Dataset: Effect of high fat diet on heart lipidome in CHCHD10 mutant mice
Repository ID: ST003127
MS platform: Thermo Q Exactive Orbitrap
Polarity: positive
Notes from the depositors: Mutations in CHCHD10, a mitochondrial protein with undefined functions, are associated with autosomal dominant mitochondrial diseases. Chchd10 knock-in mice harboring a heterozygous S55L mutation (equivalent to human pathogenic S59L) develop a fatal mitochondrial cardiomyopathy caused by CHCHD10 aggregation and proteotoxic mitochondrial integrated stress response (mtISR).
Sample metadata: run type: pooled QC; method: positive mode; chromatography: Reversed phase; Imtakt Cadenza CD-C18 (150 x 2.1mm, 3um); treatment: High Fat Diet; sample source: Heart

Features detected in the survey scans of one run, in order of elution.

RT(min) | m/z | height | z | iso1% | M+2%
25.07 | 971.8816 | 5.0e6 | - | - | -
25.07 | 907.7738 | 3.3e6 | 1 | 66 | -
25.07 | 917.7920 | 2.0e6 | 1 | 46 | -
25.07 | 692.6333 | 2.0e6 | - | - | -
25.07 | 895.8075 | 1.4e6 | - | - | -
25.07 | 1155.0248 | 8.7e5 | 1 | 86 | -
25.07 | 796.7367 | 7.6e5 | - | - | -
25.07 | 923.7434 | 7.1e5 | - | - | -
25.07 | 853.7227 | 7.0e5 | 1 | 85 | -
25.07 | 974.8166 | 6.4e5 | - | - | -
25.07 | 635.5425 | 6.2e5 | - | - | -
25.07 | 891.7777 | 6.2e5 | - | - | -
25.07 | 662.7165 | 5.9e5 | - | - | -
25.07 | 1013.8506 | 5.9e5 | - | - | -
25.07 | 748.5273 | 5.6e5 | - | - | -
25.09 | 866.8152 | 6.1e6 | 1 | 61 | 24
25.09 | 881.7575 | 3.5e6 | 1 | 55 | -
25.09 | 808.7745 | 1.1e6 | 1 | 56 | -
25.09 | 826.7734 | 9.0e5 | - | - | -
25.09 | 804.7801 | 8.9e5 | 1 | 76 | -
25.09 | 897.7286 | 7.8e5 | - | - | -
25.09 | 778.7635 | 6.8e5 | - | - | -
25.11 | 718.6491 | 1.3e6 | 1 | 45 | -
25.11 | 1014.8850 | 1.1e6 | - | - | -
25.11 | 1020.8945 | 9.7e5 | 1 | 83 | -
25.11 | 1091.9181 | 6.5e5 | - | - | -
25.11 | 660.9523 | 5.3e5 | - | - | -
25.11 | 738.0585 | 5.0e5 | - | - | -
25.11 | 576.5063 | 4.9e5 | - | - | -
25.11 | 615.5704 | 4.6e5 | - | - | -
25.11 | 587.5393 | 4.2e5 | - | - | -
25.11 | 759.5717 | 3.9e5 | - | - | -
25.14 | 589.5549 | 7.0e6 | 1 | 43 | -
25.14 | 867.7764 | 2.8e6 | 1 | 68 | -
25.14 | 845.7944 | 2.6e6 | 1 | 70 | 19
25.14 | 1028.9558 | 2.0e6 | 1 | 85 | -
25.14 | 946.9162 | 1.5e6 | 1 | 53 | -
25.14 | 808.5805 | 7.8e5 | - | - | -
25.14 | 972.9323 | 7.8e5 | 1 | 60 | -
25.14 | 832.5827 | 6.4e5 | - | - | -
25.14 | 1054.9720 | 5.6e5 | - | - | -
25.14 | 777.5614 | 5.2e5 | - | - | -
25.14 | 764.5208 | 4.6e5 | - | - | -
25.14 | 837.6191 | 3.9e5 | - | - | -
25.16 | 1042.9704 | 3.4e6 | 1 | 85 | 29
25.16 | 591.5703 | 2.6e6 | 1 | 37 | -
25.16 | 1016.8981 | 2.6e6 | 1 | 77 | -
25.16 | 819.7776 | 2.5e6 | 1 | 59 | 18
25.16 | 996.8898 | 2.2e6 | 1 | 73 | -
25.16 | 841.7609 | 2.2e6 | 1 | 53 | -
25.16 | 893.7924 | 1.9e6 | 1 | 47 | -
25.16 | 989.8483 | 1.5e6 | - | - | -
25.16 | 871.8097 | 1.5e6 | 1 | 62 | -
25.16 | 1022.9055 | 1.5e6 | 1 | 59 | -
25.16 | 954.7942 | 1.4e6 | 1 | 57 | -
25.16 | 920.9001 | 1.2e6 | 1 | 87 | -
25.16 | 1068.9866 | 8.8e5 | 1 | 88 | -
25.16 | 1181.0408 | 8.6e5 | 1 | 67 | -
25.16 | 979.8051 | 8.3e5 | - | - | -
25.16 | 664.4568 | 6.3e5 | - | - | -
25.16 | 995.8366 | 5.2e5 | 1 | 98 | -
25.16 | 797.7418 | 5.1e5 | - | - | -
25.16 | 695.0104 | 5.0e5 | - | - | -
25.16 | 625.5185 | 4.0e5 | - | - | -
25.18 | 1016.9558 | 8.6e6 | 1 | 66 | 27
25.18 | 810.7900 | 5.6e6 | 1 | 60 | 20
25.18 | 537.5233 | 5.3e6 | 1 | 37 | 15
25.18 | 1002.9409 | 5.1e6 | 1 | 75 | 26
25.18 | 963.8319 | 4.3e6 | - | - | -
25.18 | 565.5541 | 2.1e6 | 1 | 39 | -
25.18 | 631.5654 | 1.7e6 | 1 | 50 | -
25.18 | 856.8101 | 1.2e6 | 1 | 60 | -
25.18 | 659.5967 | 7.9e5 | - | - | -
25.18 | 765.5773 | 7.8e5 | - | - | -
25.18 | 1060.9253 | 7.1e5 | 1 | 41 | -
25.18 | 532.4109 | 6.7e5 | - | - | -
25.18 | 392.2874 | 5.7e5 | - | - | -
25.18 | 1129.0092 | 5.0e5 | - | - | -
25.18 | 1043.9204 | 4.4e5 | - | - | -
25.20 | 937.8161 | 9.1e6 | - | - | -
25.20 | 633.5808 | 2.7e6 | 1 | 43 | -
25.20 | 1022.7956 | 5.7e5 | - | - | -
25.20 | 1070.9419 | 5.6e5 | - | - | -
25.22 | 976.9244 | 8.8e6 | 1 | 60 | 21
25.22 | 605.5497 | 8.7e6 | 1 | 46 | -
25.22 | 607.5658 | 3.6e6 | 1 | 35 | -
25.22 | 927.7754 | 2.6e6 | 1 | 69 | 32
25.22 | 950.9056 | 1.9e6 | 1 | 47 | -
25.22 | 953.7907 | 1.8e6 | - | - | -
25.22 | 907.9445 | 1.7e6 | - | - | -
25.22 | 996.7786 | 8.7e5 | 1 | 64 | -
25.22 | 750.5588 | 6.6e5 | - | - | -
25.22 | 952.8704 | 4.2e5 | - | - | -
25.24 | 885.7855 | 2.3e6 | 1 | 58 | 34
25.24 | 794.5666 | 1.1e6 | - | - | -
25.24 | 969.8227 | 1.1e6 | 1 | 76 | -
25.24 | 769.5556 | 1.0e6 | - | - | -
25.24 | 818.7957 | 9.5e5 | - | - | -
25.24 | 580.5381 | 9.3e5 | - | - | -
25.24 | 923.8380 | 8.1e5 | - | - | -
25.24 | 1044.9274 | 7.0e5 | - | - | -
25.24 | 926.8535 | 5.4e5 | - | - | -
25.27 | 943.8073 | 1.3e6 | 1 | 86 | -
25.27 | 795.6270 | 1.2e6 | - | - | -
25.27 | 1157.0391 | 1.1e6 | 1 | 87 | -
25.27 | 897.8259 | 7.9e5 | - | - | -
25.27 | 898.8293 | 7.6e5 | - | - | -
25.27 | 792.7791 | 7.2e5 | - | - | -
25.27 | 888.7993 | 7.1e5 | - | - | -
25.27 | 844.8110 | 7.0e5 | - | - | -
25.27 | 864.7996 | 6.8e5 | - | - | -
25.27 | 1131.0241 | 6.5e5 | - | - | -
25.27 | 904.7412 | 4.9e5 | - | - | -
25.27 | 1024.9662 | 4.7e5 | - | - | -
25.29 | 992.8995 | 8.0e6 | - | - | -
25.29 | 1036.9229 | 3.9e6 | 1 | 61 | -
25.29 | 1183.0558 | 1.1e6 | 1 | 100 | -
25.29 | 850.8204 | 9.0e5 | 1 | 65 | -
25.29 | 870.8272 | 5.3e5 | - | - | -
25.29 | 784.5838 | 4.7e5 | - | - | -
25.31 | 1010.9076 | 8.3e6 | 1 | 64 | -
25.31 | 998.9062 | 2.8e6 | 1 | 68 | -
25.31 | 1127.0604 | 2.7e6 | 1 | 99 | 45
25.31 | 919.8068 | 1.2e6 | 1 | 58 | -
25.31 | 782.5683 | 1.0e6 | 1 | 46 | -
25.31 | 950.8610 | 7.8e5 | - | - | -
25.31 | 933.7867 | 6.4e5 | - | - | -
25.31 | 1062.9371 | 6.2e5 | 1 | 92 | -
25.31 | 606.6543 | 3.9e5 | - | - | -
25.33 | 971.8373 | 1.7e6 | 1 | 63 | -
25.33 | 977.8435 | 7.4e5 | - | - | -
25.33 | 1050.9787 | 7.3e5 | - | - | -
25.33 | 924.8427 | 7.0e5 | - | - | -
25.35 | 945.8229 | 1.7e6 | 1 | 55 | -
25.35 | 391.2840 | 1.3e6 | - | - | -
25.35 | 666.6179 | 4.2e5 | - | - | -
25.35 | 1015.8649 | 4.0e5 | - | - | -
25.35 | 877.7292 | 3.8e5 | - | - | -
25.37 | 371.3154 | 5.2e6 | 1 | 29 | -
25.37 | 675.6774 | 1.8e6 | 1 | 44 | -
25.37 | 855.7396 | 1.1e6 | 1 | 59 | -
25.37 | 903.7423 | 5.0e5 | - | - | -
25.40 | 894.8469 | 2.8e6 | 1 | 58 | 47
25.40 | 668.6331 | 1.4e6 | 1 | 42 | -
25.40 | 947.8371 | 1.1e6 | - | - | -
25.40 | 643.6020 | 9.7e5 | 1 | 48 | -
25.40 | 853.7244 | 7.9e5 | 1 | 64 | -
25.40 | 645.6175 | 7.8e5 | - | - | -
25.40 | 925.8576 | 6.8e5 | - | - | -
25.40 | 954.8853 | 6.8e5 | - | - | -
25.40 | 338.3415 | 4.6e5 | - | - | -
25.40 | 386.3775 | 4.5e5 | - | - | -
25.40 | 680.6325 | 4.2e5 | - | - | -
25.40 | 736.0617 | 4.2e5 | - | - | -
25.40 | 952.8745 | 3.9e5 | - | - | -
25.42 | 858.8267 | 3.0e6 | 1 | 64 | -
25.42 | 806.7955 | 1.7e6 | 1 | 72 | 22
25.42 | 1056.9869 | 7.0e5 | 1 | 79 | -
25.42 | 1026.9825 | 6.4e5 | 1 | 79 | -
25.42 | 863.7866 | 4.9e5 | - | - | -
25.42 | 837.7693 | 3.9e5 | - | - | -
25.44 | 1012.9234 | 6.5e6 | 1 | 73 | -
25.44 | 832.8108 | 3.6e6 | 1 | 62 | -
25.44 | 1018.9160 | 3.2e6 | 1 | 73 | -
25.44 | 619.6020 | 1.9e6 | 1 | 48 | -
25.44 | 921.8229 | 1.9e6 | 1 | 45 | -
25.44 | 1071.0006 | 9.7e5 | 1 | 70 | -
25.44 | 899.8421 | 8.6e5 | 1 | 70 | -
25.44 | 1024.9196 | 8.5e5 | 1 | 76 | -
25.44 | 1000.9667 | 6.6e5 | - | - | -
25.44 | 780.7802 | 5.3e5 | 1 | 46 | -
25.44 | 980.9035 | 5.0e5 | 1 | 59 | -
25.44 | 1045.9318 | 4.8e5 | - | - | -
25.44 | 1017.8797 | 4.6e5 | - | - | -
25.44 | 1069.0301 | 4.5e5 | 1 | 80 | -
25.47 | 591.5706 | 8.2e6 | 1 | 45 | -
25.47 | 869.7923 | 4.1e6 | 1 | 55 | 22
25.47 | 965.8478 | 3.9e6 | - | - | -
25.47 | 895.8081 | 2.9e6 | 1 | 55 | -
25.47 | 563.5395 | 2.3e6 | - | - | -
25.47 | 847.8117 | 2.1e6 | 1 | 70 | 25
25.47 | 991.8643 | 2.0e6 | - | - | -
25.47 | 593.5864 | 1.8e6 | 1 | 46 | -
25.47 | 617.5863 | 1.8e6 | 1 | 41 | -
25.47 | 948.9321 | 1.6e6 | 1 | 60 | -
25.47 | 1030.9721 | 1.3e6 | 1 | 69 | -
25.47 | 873.8269 | 9.9e5 | 1 | 74 | -
25.47 | 974.9488 | 9.3e5 | 1 | 68 | -
25.47 | 981.8228 | 7.2e5 | 1 | 77 | -
25.47 | 1007.8385 | 4.0e5 | 1 | 60 | -
25.47 | 676.9991 | 3.8e5 | - | - | -
25.49 | 565.5550 | 7.0e6 | 1 | 42 | 10
25.49 | 993.9031 | 6.2e6 | - | - | -
25.49 | 1044.9869 | 2.0e6 | 1 | 78 | 31
25.49 | 843.7773 | 1.3e6 | 1 | 57 | -
25.49 | 764.5739 | 1.2e6 | - | - | -
25.49 | 872.8384 | 1.0e6 | - | - | -
25.49 | 537.5229 | 9.5e5 | 1 | 53 | -
25.49 | 821.7934 | 8.3e5 | 1 | 82 | -
25.49 | 997.8535 | 7.6e5 | 1 | 68 | -
25.49 | 885.7719 | 6.5e5 | - | - | -
25.49 | 633.5811 | 5.1e5 | - | - | -
25.49 | 955.8903 | 4.5e5 | - | - | -
25.49 | 923.9201 | 4.0e5 | - | - | -
25.49 | 922.9169 | 4.0e5 | - | - | -
25.51 | 939.8315 | 2.8e6 | - | - | -
25.51 | 1020.9300 | 2.6e6 | 1 | 61 | -
25.51 | 1018.9718 | 1.5e6 | 1 | 89 | 22
25.51 | 1005.9606 | 7.7e5 | 1 | 59 | -
25.51 | 941.8352 | 5.8e5 | - | - | -
25.51 | 889.8024 | 4.9e5 | - | - | -
25.51 | 955.8072 | 4.7e5 | 1 | 78 | -
25.54 | 884.8425 | 1.5e6 | 1 | 66 | -
25.54 | 1064.9518 | 6.2e5 | 1 | 89 | -
25.56 | 662.9479 | 1.0e6 | - | - | -
25.56 | 913.8149 | 6.5e5 | 1 | 88 | 74
25.56 | 951.8705 | 5.6e5 | - | - | -
25.56 | 1185.0716 | 5.5e5 | 1 | 72 | 41
25.56 | 1026.9330 | 5.4e5 | 1 | 78 | -
25.56 | 1159.0530 | 5.1e5 | 1 | 71 | 27
25.59 | 994.9137 | 7.4e6 | 1 | 71 | -
25.59 | 1000.9235 | 2.6e6 | 1 | 78 | -
25.59 | 846.8270 | 1.3e6 | 1 | 56 | -
25.59 | 973.8532 | 1.0e6 | 1 | 62 | -
25.59 | 820.8106 | 9.2e5 | 1 | 38 | -
25.59 | 999.8677 | 7.1e5 | 1 | 71 | -
25.59 | 898.8542 | 6.2e5 | - | - | -
25.61 | 1038.9380 | 2.2e6 | 1 | 71 | -
25.61 | 948.8425 | 5.7e5 | - | - | -
25.61 | 878.8523 | 3.8e5 | 1 | 81 | -
25.63 | 969.9029 | 6.7e6 | - | - | -
25.63 | 974.9089 | 6.6e6 | 1 | 65 | 27
25.63 | 924.8752 | 1.3e6 | 1 | 68 | -
25.63 | 892.8258 | 4.1e5 | - | - | -
25.66 | 948.8932 | 5.4e6 | 1 | 70 | 25
25.66 | 1178.0974 | 4.9e5 | 1 | 76 | 47
25.71 | 970.9138 | 6.6e6 | 1 | 70 | -
25.71 | 645.6176 | 2.2e6 | 1 | 44 | -
25.71 | 886.8586 | 1.4e6 | 1 | 75 | -
25.73 | 860.8425 | 3.7e6 | 1 | 59 | 19
25.73 | 949.8543 | 1.6e6 | 1 | 59 | -
25.73 | 1040.9534 | 1.3e6 | 1 | 80 | -
25.73 | 901.8569 | 8.5e5 | 1 | 60 | -
25.73 | 671.6335 | 5.1e5 | 1 | 34 | -
25.73 | 1046.9476 | 4.5e5 | 1 | 71 | -
25.75 | 1014.9401 | 6.0e6 | 1 | 72 | 32
25.75 | 619.6021 | 4.8e6 | 1 | 47 | 17
25.75 | 834.8268 | 4.5e6 | 1 | 66 | 16
25.75 | 923.8390 | 2.5e6 | 1 | 56 | 17
25.75 | 976.9626 | 1.1e6 | 1 | 75 | 27
25.75 | 1002.9799 | 9.9e5 | 1 | 80 | 27
25.75 | 875.8433 | 8.9e5 | 1 | 78 | -
25.75 | 647.6330 | 8.1e5 | - | - | -
25.75 | 927.8737 | 6.1e5 | 1 | 50 | -
25.75 | 1028.9961 | 5.9e5 | 1 | 84 | -
25.75 | 839.7814 | 5.8e5 | 1 | 46 | -
25.75 | 1073.0174 | 5.6e5 | 1 | 76 | -
25.75 | 1059.0031 | 4.0e5 | 1 | 74 | -
25.75 | 1097.0588 | 4.0e5 | 1 | 90 | -
25.75 | 1123.0735 | 3.9e5 | 1 | 74 | -
25.78 | 897.8234 | 3.0e6 | 1 | 61 | 20
25.78 | 808.8109 | 1.7e6 | 1 | 60 | 12
25.78 | 993.8797 | 1.2e6 | - | - | -
25.78 | 913.8004 | 4.9e5 | - | - | -
25.78 | 1019.8949 | 4.0e5 | - | - | -
25.83 | 866.8533 | 8.8e6 | 1 | 61 | 19
25.83 | 593.5864 | 4.3e6 | 1 | 44 | 9
25.83 | 1022.9457 | 2.2e6 | 1 | 61 | -
25.83 | 874.8533 | 1.4e6 | - | - | -
25.83 | 848.8412 | 1.4e6 | - | - | -
25.83 | 871.8079 | 1.3e6 | 1 | 76 | 20
25.83 | 565.5546 | 1.1e6 | 1 | 44 | -
25.83 | 967.8623 | 9.0e5 | - | - | -
25.83 | 632.5283 | 6.9e5 | - | - | -
25.83 | 1047.0028 | 5.8e5 | 1 | 63 | -
25.83 | 950.9477 | 5.6e5 | 1 | 54 | -
25.83 | 1048.9614 | 5.6e5 | 1 | 73 | -
25.83 | 900.8733 | 5.0e5 | 1 | 36 | -
25.83 | 1032.9847 | 4.3e5 | 1 | 57 | -
25.83 | 944.8606 | 3.8e5 | - | - | -
25.85 | 996.9304 | 4.5e6 | 1 | 70 | -
25.85 | 937.8980 | 2.1e6 | 1 | 90 | 58
25.85 | 912.8747 | 1.2e6 | 1 | 66 | -
25.85 | 663.9485 | 5.4e5 | - | - | -
25.85 | 1001.8844 | 4.4e5 | 1 | 74 | -
25.88 | 1028.9542 | 7.2e5 | 1 | 70 | -
25.90 | 849.8466 | 7.6e5 | 1 | 27 | -
25.90 | 1066.9670 | 4.8e5 | 1 | 67 | -
25.90 | 946.8745 | 4.1e5 | - | - | -
25.93 | 660.9526 | 5.2e5 | - | - | -
25.93 | 661.9519 | 5.0e5 | - | - | -
25.93 | 932.9014 | 4.1e5 | 1 | 70 | -
25.93 | 922.8561 | 3.9e5 | - | - | -
25.95 | 1002.9397 | 1.7e6 | 1 | 80 | 30
25.95 | 822.8266 | 5.1e5 | 1 | 59 | -
25.95 | 926.8881 | 4.5e5 | 1 | 59 | -
25.95 | 906.8853 | 4.2e5 | 1 | 79 | -
25.98 | 976.9246 | 1.8e6 | 1 | 75 | 31
25.98 | 951.9138 | 5.3e5 | 1 | 79 | 37
25.98 | 515.4253 | 3.9e5 | 1 | 35 | -
25.98 | 618.5133 | 3.8e5 | - | - | -
26.00 | 888.8741 | 1.5e6 | 1 | 64 | 19
26.00 | 998.9422 | 1.4e6 | 1 | 58 | -
26.00 | 737.0575 | 7.4e5 | - | - | -
26.00 | 914.8891 | 4.2e5 | 1 | 72 | -
26.03 | 972.9312 | 4.7e6 | 1 | 71 | 28
26.03 | 673.6492 | 9.4e5 | 1 | 49 | 22
26.05 | 1042.9711 | 1.4e6 | 1 | 77 | 31
26.05 | 1068.9871 | 7.1e5 | 1 | 71 | 34
26.05 | 977.8853 | 5.4e5 | 1 | 64 | -
26.05 | 1031.0128 | 4.8e5 | 1 | 74 | -
26.05 | 929.8895 | 4.3e5 | 1 | 67 | -
26.08 | 862.8585 | 2.5e6 | 1 | 63 | 17
26.08 | 647.6336 | 1.9e6 | 1 | 48 | 14
26.08 | 951.8707 | 1.3e6 | 1 | 61 | 24
26.08 | 1095.0030 | 5.1e5 | 1 | 65 | -
26.10 | 920.9001 | 8.9e6 | 1 | 66 | 23
26.10 | 1016.9562 | 3.2e6 | 1 | 69 | 26
26.10 | 925.8555 | 1.5e6 | 1 | 65 | 24
26.10 | 1004.9963 | 4.7e5 | 1 | 81 | 26
26.10 | 903.8742 | 4.3e5 | 1 | 74 | -
26.13 | 836.8429 | 1.3e6 | 1 | 63 | 18
26.15 | 990.9409 | 2.9e6 | 1 | 71 | 31
26.15 | 621.6182 | 1.4e6 | 1 | 44 | 10
26.15 | 902.8887 | 3.8e5 | - | - | -
26.17 | 894.8851 | 3.3e6 | 1 | 61 | 20
26.17 | 965.9295 | 6.4e5 | 1 | 77 | 45
26.17 | 899.8401 | 6.3e5 | 1 | 57 | 21
26.17 | 876.8691 | 6.0e5 | 1 | 50 | -
26.17 | 593.5869 | 5.7e5 | - | - | -
26.20 | 1024.9629 | 1.0e6 | 1 | 82 | 29
26.22 | 1030.9713 | 4.2e5 | 1 | 79 | 35
26.28 | 924.8742 | 4.7e5 | 1 | 72 | -
26.31 | 1004.9556 | 4.3e5 | 1 | 68 | 32
26.33 | 806.5696 | 8.2e5 | - | - | -
26.35 | 1000.9627 | 8.2e5 | 1 | 72 | 26
26.35 | 916.9059 | 3.9e5 | 1 | 67 | -
26.40 | 1097.0208 | 1.0e6 | 1 | 78 | 36
26.41 | 974.9477 | 2.0e6 | 1 | 70 | 29
26.41 | 890.8901 | 8.1e5 | 1 | 65 | 18
26.41 | 1071.0045 | 7.7e5 | 1 | 84 | 36
26.41 | 1044.9879 | 7.6e5 | 1 | 72 | 31
26.42 | 1123.0375 | 1.3e6 | 1 | 79 | 36
26.46 | 953.8874 | 4.3e5 | 1 | 64 | 22
26.47 | 948.9318 | 2.5e6 | 1 | 69 | 23
26.48 | 864.8744 | 4.3e5 | 1 | 63 | 17
26.51 | 1018.9716 | 5.7e5 | 1 | 67 | 32
26.54 | 922.9163 | 9.0e5 | 1 | 62 | 22
26.56 | 1175.0676 | 4.3e5 | 1 | 95 | -
26.56 | 1085.0206 | 3.9e5 | 1 | 87 | 36
26.58 | 1111.0366 | 7.6e5 | 1 | 78 | 32
26.61 | 1137.0524 | 3.8e5 | - | - | -
26.78 | 1125.0521 | 3.3e6 | 1 | 81 | 35
26.78 | 1073.0204 | 5.7e5 | 1 | 84 | -
26.78 | 1002.9788 | 4.0e5 | 1 | 76 | -
26.79 | 1099.0364 | 1.4e6 | 1 | 81 | 35
26.81 | 1151.0676 | 1.4e6 | 1 | 88 | 40
26.86 | 976.9631 | 4.9e5 | 1 | 75 | -
26.90 | 1177.0826 | 5.8e5 | 1 | 75 | -
26.96 | 1139.0679 | 8.8e5 | 1 | 82 | 36
26.96 | 1113.0522 | 7.3e5 | - | - | -
26.99 | 1114.0556 | 5.2e5 | 1 | 47 | 17
27.17 | 1127.0677 | 2.7e6 | 1 | 82 | 34
27.17 | 1153.0834 | 2.9e6 | 1 | 84 | 38
27.19 | 1101.0522 | 1.1e6 | 1 | 75 | 30
27.21 | 1180.1023 | 7.4e5 | - | - | -
27.23 | 1179.0990 | 8.5e5 | - | - | -
27.34 | 1141.0838 | 4.3e5 | 1 | 86 | 38
27.38 | 553.3899 | 4.3e5 | 1 | 32 | -
27.41 | 393.2974 | 4.9e5 | 1 | 25 | -
27.43 | 430.9135 | 7.1e5 | - | - | -
27.43 | 395.4105 | 6.9e5 | 1 | 21 | -
27.43 | 993.9508 | 5.3e5 | 1 | 57 | 20
27.43 | 362.9260 | 5.3e5 | - | - | -
27.43 | 702.8628 | 4.9e5 | - | - | -
27.43 | 498.9010 | 4.8e5 | - | - | -
27.43 | 566.8884 | 4.7e5 | - | - | -
27.46 | 497.4792 | 9.5e5 | 2 | 69 | -
27.46 | 331.9884 | 7.0e5 | 3 | 59 | -
27.46 | 427.9113 | 3.9e5 | 2 | 54 | -
27.48 | 923.7441 | 5.3e6 | 1 | 63 | -
27.48 | 897.7292 | 4.9e6 | 1 | 58 | -
27.48 | 921.7294 | 4.5e6 | 1 | 61 | -
27.48 | 895.7139 | 4.2e6 | 1 | 59 | -
27.48 | 881.7553 | 2.1e6 | 1 | 58 | -
27.48 | 907.7706 | 2.1e6 | 1 | 59 | -
27.48 | 879.7402 | 1.8e6 | 1 | 53 | -
27.48 | 871.7135 | 1.8e6 | 1 | 61 | 25
27.48 | 905.7568 | 1.6e6 | 1 | 71 | -
27.48 | 919.7133 | 1.6e6 | 1 | 66 | -
27.48 | 869.6985 | 1.5e6 | 1 | 64 | -
27.48 | 599.5030 | 1.5e6 | 1 | 47 | -
27.48 | 893.6987 | 1.2e6 | 1 | 57 | -
27.48 | 949.7586 | 1.0e6 | 1 | 47 | -
27.48 | 947.7438 | 9.9e5 | 1 | 60 | -
27.48 | 945.7289 | 8.2e5 | 1 | 65 | -
27.48 | 855.7395 | 7.5e5 | 1 | 53 | 26
27.48 | 971.7441 | 6.5e5 | 1 | 38 | -
27.48 | 903.7425 | 6.4e5 | 1 | 66 | -
27.48 | 951.7732 | 6.1e5 | 1 | 51 | -
